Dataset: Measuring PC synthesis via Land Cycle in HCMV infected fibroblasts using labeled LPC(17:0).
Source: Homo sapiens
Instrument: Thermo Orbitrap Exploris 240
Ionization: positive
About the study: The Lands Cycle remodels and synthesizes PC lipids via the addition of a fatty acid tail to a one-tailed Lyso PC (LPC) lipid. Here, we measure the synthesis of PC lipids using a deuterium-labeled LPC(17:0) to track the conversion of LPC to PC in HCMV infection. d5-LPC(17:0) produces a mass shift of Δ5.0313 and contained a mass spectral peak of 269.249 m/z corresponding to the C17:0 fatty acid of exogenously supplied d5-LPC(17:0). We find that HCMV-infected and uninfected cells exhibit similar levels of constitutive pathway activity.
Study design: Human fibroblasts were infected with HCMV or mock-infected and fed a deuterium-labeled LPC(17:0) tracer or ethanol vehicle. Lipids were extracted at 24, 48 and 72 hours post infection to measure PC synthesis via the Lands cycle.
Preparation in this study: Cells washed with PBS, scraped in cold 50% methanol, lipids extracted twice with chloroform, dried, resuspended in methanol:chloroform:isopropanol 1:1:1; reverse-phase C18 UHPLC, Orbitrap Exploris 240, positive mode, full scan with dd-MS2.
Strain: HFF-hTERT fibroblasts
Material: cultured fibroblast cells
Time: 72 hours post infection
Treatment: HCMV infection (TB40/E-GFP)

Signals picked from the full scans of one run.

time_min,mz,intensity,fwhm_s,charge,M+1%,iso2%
6.59,550.3528,1.2e5,12,-,-,-
6.59,528.4076,1.1e5,11,-,-,-
6.59,835.2396,1.0e5,6,-,-,-
6.60,803.5984,3.4e5,16,-,-,-
6.60,788.4749,2.1e5,8,-,-,-
6.60,536.1652,1.6e5,22,3,102,-
6.60,784.4634,1.5e5,8,-,-,-
6.60,520.4209,1.4e5,6,-,-,-
6.60,757.4826,1.4e5,15,-,-,-
6.60,484.3843,1.2e5,4,-,-,-
6.60,427.1727,8.4e4,55,-,-,-
6.60,442.2284,7.8e4,7,-,-,-
6.61,818.5901,6.0e5,8,-,-,-
6.61,938.6697,4.3e5,4,1,55,-
6.61,469.3651,2.0e5,4,-,-,-
6.61,832.2404,1.7e5,17,-,-,-
6.61,804.0087,1.3e5,3,2,159,-
6.61,365.3048,1.1e5,6,-,-,-
6.62,601.5189,8.1e5,6,1,56,-
6.62,881.5132,7.9e5,6,1,56,-
6.62,734.5699,5.7e5,9,1,48,-
6.62,377.2154,1.8e5,14,-,-,-
6.62,608.4876,1.4e5,4,-,-,-
6.63,548.5036,7.5e5,4,1,40,-
6.63,760.5123,5.9e5,16,-,-,-
6.63,708.5334,3.9e5,6,-,-,-
6.63,823.5455,3.5e5,8,1,56,-
6.63,875.4981,3.1e5,4,1,54,-
6.63,842.5901,2.0e5,13,-,-,-
6.63,962.6694,1.8e5,3,-,-,-
6.63,526.3161,1.3e5,14,-,-,-
6.63,783.4973,1.1e5,11,-,-,-
6.63,498.3998,9.2e4,14,-,-,-
6.64,710.4728,6.9e5,6,1,47,-
6.64,736.4899,4.6e5,6,1,56,-
6.64,916.5904,3.0e5,5,-,-,-
6.64,502.3526,2.5e5,11,-,-,-
6.64,742.4783,2.0e5,9,-,-,-
6.64,786.5999,1.7e5,10,-,-,-
6.64,562.4102,1.5e5,9,-,-,-
6.64,770.5320,1.5e5,12,-,-,-
6.65,395.2259,2.1e5,6,-,-,-
6.65,748.5130,2.0e5,11,-,-,-
6.65,821.5107,1.9e5,3,-,-,-
6.65,677.5333,1.0e5,4,-,-,-
6.66,716.5653,6.5e5,4,1,45,-
6.66,1209.7813,4.4e5,4,1,53,-
6.66,698.5564,3.2e5,4,-,-,-
6.66,871.5709,2.7e5,3,-,-,-
6.66,897.5440,1.2e5,6,-,-,-
6.67,738.5484,7.2e5,4,1,42,-
6.67,266.2843,2.5e5,3,-,-,-
6.67,834.5277,2.4e5,13,-,-,-
6.67,767.5407,2.3e5,7,-,-,-
6.67,1231.7663,2.2e5,3,1,68,-
6.67,796.5516,1.7e5,11,-,-,-
6.67,547.4718,1.7e5,4,-,-,-
6.68,712.4913,6.5e5,4,1,41,-
6.68,782.4946,3.0e5,14,-,-,-
6.68,1438.8783,2.4e5,4,-,-,-
6.68,761.5886,2.0e5,4,-,-,-
6.69,750.5642,8.0e5,9,-,-,-
6.69,528.4982,4.9e5,12,1,37,-
6.69,820.5076,3.8e5,9,-,-,-
6.69,886.6229,3.2e5,4,-,-,-
6.69,775.5697,3.0e5,6,-,-,-
6.69,901.5146,2.9e5,5,-,-,-
6.69,819.5942,2.6e5,9,-,-,-
6.69,447.3467,2.3e5,10,-,-,-
6.69,752.5784,2.2e5,3,-,-,-
6.69,404.2068,1.9e5,33,-,-,-
6.69,764.5211,1.9e5,7,-,-,-
6.69,678.5605,1.7e5,2,-,-,-
6.69,830.4935,1.4e5,14,-,-,-
6.70,466.1402,9.0e5,4,1,22,-
6.70,342.9971,5.9e5,4,-,-,-
6.70,433.0827,5.7e5,4,-,-,-
6.70,520.3631,3.0e5,16,-,-,-
6.70,1749.1082,2.7e5,3,-,-,-
6.70,761.5156,2.6e5,13,-,-,-
6.70,354.3731,2.3e5,5,-,-,-
6.70,676.5265,2.3e5,4,-,-,-
6.70,355.0699,2.2e5,5,-,-,-
6.71,371.0648,8.8e5,4,-,-,-
6.71,342.0167,8.4e5,5,-,-,-
6.71,964.6841,8.2e5,5,1,54,-
6.71,489.1464,7.2e5,5,1,44,-
6.71,343.0146,5.8e5,4,-,-,-
6.71,225.0429,5.7e5,4,-,-,-
6.71,324.9861,4.9e5,3,-,-,-
6.71,449.1138,4.5e5,3,-,-,-
6.71,864.6404,3.6e5,5,1,61,-
6.71,447.0992,3.3e5,4,-,-,-
6.71,1258.7855,3.3e5,5,-,-,-
6.71,484.2692,3.1e5,60,-,-,-
6.71,227.0222,3.0e5,5,-,-,-
6.71,1772.1019,2.5e5,3,-,-,-
6.71,878.6478,2.3e5,5,-,-,-
6.71,722.5684,1.9e5,6,-,-,-
6.72,771.5142,7.5e5,4,1,44,-
6.72,226.2529,6.2e5,4,-,-,-
6.72,418.2588,4.3e5,33,-,-,-
6.72,751.5679,3.9e5,6,-,-,-
6.72,760.5852,3.7e5,11,-,-,-
6.72,736.5837,3.1e5,9,-,-,-
6.72,638.6551,2.8e5,5,-,-,-
6.72,975.5161,2.5e5,4,-,-,-
6.72,461.1151,2.3e5,3,-,-,-
6.72,568.3633,2.3e5,18,-,-,-
6.72,866.5743,2.3e5,4,-,-,-
6.73,1235.7984,8.6e5,6,1,86,-
6.73,933.5452,7.5e5,4,-,-,-
6.73,750.5373,2.0e5,2,-,-,-
6.74,632.5285,7.7e5,4,-,-,-
6.74,721.4609,3.9e5,3,1,53,-
6.74,662.5121,3.2e5,17,-,-,-
6.74,651.5341,3.2e5,4,-,-,-
6.75,691.5741,9.0e5,6,1,50,-
6.75,743.5413,8.7e5,10,-,-,-
6.75,676.4911,6.5e5,7,1,39,-
6.75,931.5278,5.4e5,10,1,62,-
6.75,715.5745,5.0e5,7,-,-,-
6.75,1465.8974,4.2e5,4,-,-,-
6.75,612.1819,2.8e5,9,-,-,-
6.75,1482.9246,2.5e5,4,-,-,-
6.76,988.6851,5.4e5,4,1,60,-
6.78,600.5200,9.0e5,11,-,-,-
6.78,787.5277,6.2e5,8,-,-,-
6.78,771.6189,4.7e5,4,-,-,-
6.78,786.5269,3.7e5,14,-,-,-
6.78,1176.8176,3.6e5,3,-,-,-
6.78,739.5387,2.7e5,4,-,-,-
6.78,925.5152,2.0e5,11,-,-,-
6.79,1433.1054,7.9e5,3,1,57,-
6.79,726.0586,7.3e5,6,-,-,-
6.79,743.5862,5.3e5,6,-,-,-
6.79,1077.3424,4.7e5,4,-,-,-
6.79,1612.1141,3.5e5,4,-,-,-
6.79,828.5456,2.5e5,4,-,-,-
6.79,398.3630,1.8e5,14,-,-,-
6.80,1052.7103,6.0e5,4,1,71,-
6.80,532.4475,5.0e5,7,-,-,-
6.80,1428.1291,2.8e5,4,-,-,-
6.81,1425.1235,6.7e5,3,-,-,-
6.81,1422.1114,4.3e5,4,-,-,-
6.81,538.5188,3.8e5,3,-,-,-
6.81,790.5379,2.5e5,5,-,-,-
6.82,808.5112,3.5e5,29,-,-,-
6.82,209.1172,3.0e5,53,-,-,-
6.82,371.2644,2.8e5,7,-,-,-
6.82,1074.6916,2.3e5,4,-,-,-
6.83,892.5917,7.8e5,6,-,-,-
6.83,918.6062,4.5e5,8,1,48,-
6.83,875.5642,3.5e5,3,-,-,-
6.83,404.2066,2.4e5,9,-,-,-
6.84,572.4881,6.6e5,12,1,48,-
6.84,1283.7963,6.0e5,5,1,80,-
6.84,636.4960,5.6e5,10,-,-,-
6.84,868.5905,4.8e5,5,1,57,-
6.84,478.3163,3.7e5,40,-,-,-
6.84,591.5342,3.7e5,4,-,-,-
6.84,834.5859,3.6e5,14,-,-,-
6.84,611.1842,3.5e5,6,-,-,-
6.84,795.5495,3.5e5,19,-,-,-
6.84,823.5688,3.3e5,4,-,-,-
6.84,832.2405,2.3e5,9,-,-,-
6.84,761.2215,2.2e5,8,-,-,-
6.85,764.5331,8.3e5,8,-,-,-
6.85,653.5504,3.9e5,5,-,-,-
6.85,447.3466,3.4e5,6,-,-,-
6.85,341.2686,3.2e5,11,-,-,-
6.87,935.5624,7.4e5,4,1,59,-
6.87,664.4914,4.8e5,5,-,-,-
6.87,913.5758,4.1e5,7,1,51,-
6.87,854.5712,3.1e5,5,-,-,-
6.87,252.2686,2.4e5,3,-,-,-
6.88,760.4876,5.5e5,9,1,58,-
6.88,727.5386,1.6e5,3,-,-,-
6.89,766.5956,6.9e5,7,1,49,-
6.89,802.5361,6.7e5,7,-,-,-
6.89,686.4726,1.9e5,3,-,-,-
6.90,792.5525,7.1e5,9,-,-,-
6.90,727.0390,4.6e5,6,-,-,-
6.90,820.6063,3.0e5,4,-,-,-
6.90,637.4996,2.8e5,7,-,-,-
6.91,796.5072,8.2e5,6,1,55,-
6.91,651.5666,3.9e5,6,-,-,-
6.91,923.5616,2.0e5,4,-,-,-
6.91,790.4898,1.8e5,2,-,-,-
6.92,1249.8147,8.2e5,4,1,64,-
6.92,510.4879,7.4e5,5,-,-,-
6.92,532.4700,4.6e5,4,1,37,-
6.92,806.4914,4.2e5,11,1,68,-
6.92,803.5395,4.0e5,6,-,-,-
6.92,413.2662,3.3e5,7,-,-,-
6.92,813.4977,2.8e5,2,-,-,-
6.92,536.4851,1.6e5,3,-,-,-
6.93,858.5260,7.4e5,10,1,65,-
6.93,691.5463,4.3e5,7,-,-,-
6.93,1271.7959,4.2e5,3,-,-,-
